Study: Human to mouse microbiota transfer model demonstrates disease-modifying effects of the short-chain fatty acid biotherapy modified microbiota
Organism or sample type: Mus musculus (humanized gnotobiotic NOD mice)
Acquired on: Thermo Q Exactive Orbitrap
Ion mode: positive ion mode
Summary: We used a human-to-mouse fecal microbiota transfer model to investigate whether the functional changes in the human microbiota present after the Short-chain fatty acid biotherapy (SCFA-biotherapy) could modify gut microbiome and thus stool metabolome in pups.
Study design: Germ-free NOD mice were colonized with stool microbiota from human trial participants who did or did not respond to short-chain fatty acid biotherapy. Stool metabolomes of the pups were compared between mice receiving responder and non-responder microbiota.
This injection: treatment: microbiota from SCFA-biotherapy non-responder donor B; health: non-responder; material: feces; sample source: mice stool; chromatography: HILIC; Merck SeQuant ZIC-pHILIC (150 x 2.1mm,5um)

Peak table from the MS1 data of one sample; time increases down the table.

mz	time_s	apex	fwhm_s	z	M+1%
441.2805	256	5.1e6	38	-	-
283.2827	256	2.3e6	74	-	-
244.1911	256	1.4e6	20	-	-
429.2687	256	1.2e6	45	-	-
370.2341	256	1.1e6	32	-	-
423.3625	257	2.0e6	70	1	33
498.3467	257	1.9e6	46	-	-
330.2395	258	2.2e6	16	-	-
442.2055	258	2.1e6	40	-	-
473.3633	258	2.0e6	52	-	-
358.3008	258	1.5e6	16	-	-
427.2918	258	1.2e6	21	-	-
256.2640	259	2.5e6	67	-	-
471.3464	259	2.1e6	42	-	-
443.2180	259	1.9e6	42	-	-
483.3646	259	1.7e6	34	-	-
119.0858	259	1.7e6	69	-	-
289.2535	259	1.5e6	56	-	-
533.3312	260	5.0e6	33	1	38
505.2665	260	2.8e6	32	1	34
360.2137	260	2.0e6	20	-	-
600.2720	260	1.5e6	39	1	45
373.2585	260	1.1e6	22	-	-
335.1624	261	1.7e6	27	-	-
426.2639	262	4.9e6	34	-	-
589.3017	262	2.0e6	32	-	-
604.3063	262	1.3e6	58	-	-
308.2228	262	1.1e6	23	-	-
553.2953	262	1.1e6	30	-	-
385.2138	262	1.0e6	14	-	-
280.1748	262	1.2e6	34	-	-
476.2732	262	1.0e6	19	-	-
410.2916	263	2.5e6	30	-	-
376.2243	263	1.9e6	38	-	-
456.2995	263	1.1e6	20	-	-
516.3008	263	1.0e6	24	-	-
411.1930	264	2.3e6	33	-	-
628.4033	264	1.6e6	29	-	-
437.3022	264	1.6e6	22	-	-
506.3096	265	1.1e6	28	-	-
603.3036	266	3.0e6	40	-	-
427.2653	266	1.7e6	33	-	-
222.1131	266	1.5e6	12	-	-
361.2950	267	2.3e6	41	-	-
524.3183	267	1.4e6	26	-	-
338.2087	267	1.1e6	16	-	-
377.2320	268	1.6e6	53	-	-
471.2822	269	5.5e6	20	1	33
416.2469	269	2.4e6	27	-	-
324.2170	269	2.3e6	21	-	-
342.2395	269	1.5e6	14	-	-
386.2532	269	1.5e6	43	-	-
491.3733	269	1.4e6	18	-	-
425.3080	269	1.3e6	66	-	-
351.2166	269	1.2e6	45	-	-
457.3685	270	5.6e6	48	1	30
455.3514	270	3.7e6	57	-	-
440.3605	270	2.3e6	49	-	-
487.3425	270	1.6e6	11	-	-
409.2210	270	1.2e6	26	-	-
379.3059	271	1.3e6	20	-	-
191.0853	271	1.2e6	14	-	-
279.1590	271	1.1e6	16	-	-
316.2244	271	1.9e6	18	-	-
443.2848	271	1.2e6	26	-	-
313.1767	271	1.1e6	37	-	-
428.2656	272	3.9e6	41	-	-
477.2720	272	3.7e6	22	-	-
445.2989	272	1.5e6	25	-	-
430.2803	272	1.2e6	44	-	-
253.0712	272	1.1e6	7	-	-
431.2195	273	1.8e6	14	-	-
414.1551	273	1.4e6	38	-	-
470.3710	274	2.5e6	22	1	24
321.1473	274	2.3e6	14	-	-
377.2903	274	1.6e6	14	-	-
561.3298	274	1.5e6	18	-	-
444.2963	275	3.7e6	20	-	-
442.2819	275	2.8e6	41	-	-
432.1656	275	1.9e6	17	-	-
265.0975	275	1.9e6	14	-	-
943.5270	275	1.7e6	21	1	65
300.2022	276	1.4e6	8	-	-
404.1712	276	1.2e6	10	-	-
424.2800	276	1.1e6	52	-	-
398.2292	276	1.1e6	18	-	-
306.1340	277	4.0e6	16	-	-
430.3169	277	3.5e6	14	1	30
374.2461	277	2.4e6	10	-	-
255.0868	277	1.7e6	7	-	-
418.2609	277	1.6e6	20	-	-
375.2161	277	1.5e6	51	-	-
244.2020	277	1.5e6	10	-	-
607.3573	277	1.5e6	15	-	-
420.1656	277	1.2e6	14	-	-
401.2077	278	1.8e6	9	-	-
272.1135	278	1.8e6	8	-	-
144.1023	278	1.0e6	4	-	-
450.1766	279	4.3e6	6	-	-
428.3006	279	3.7e6	8	1	32
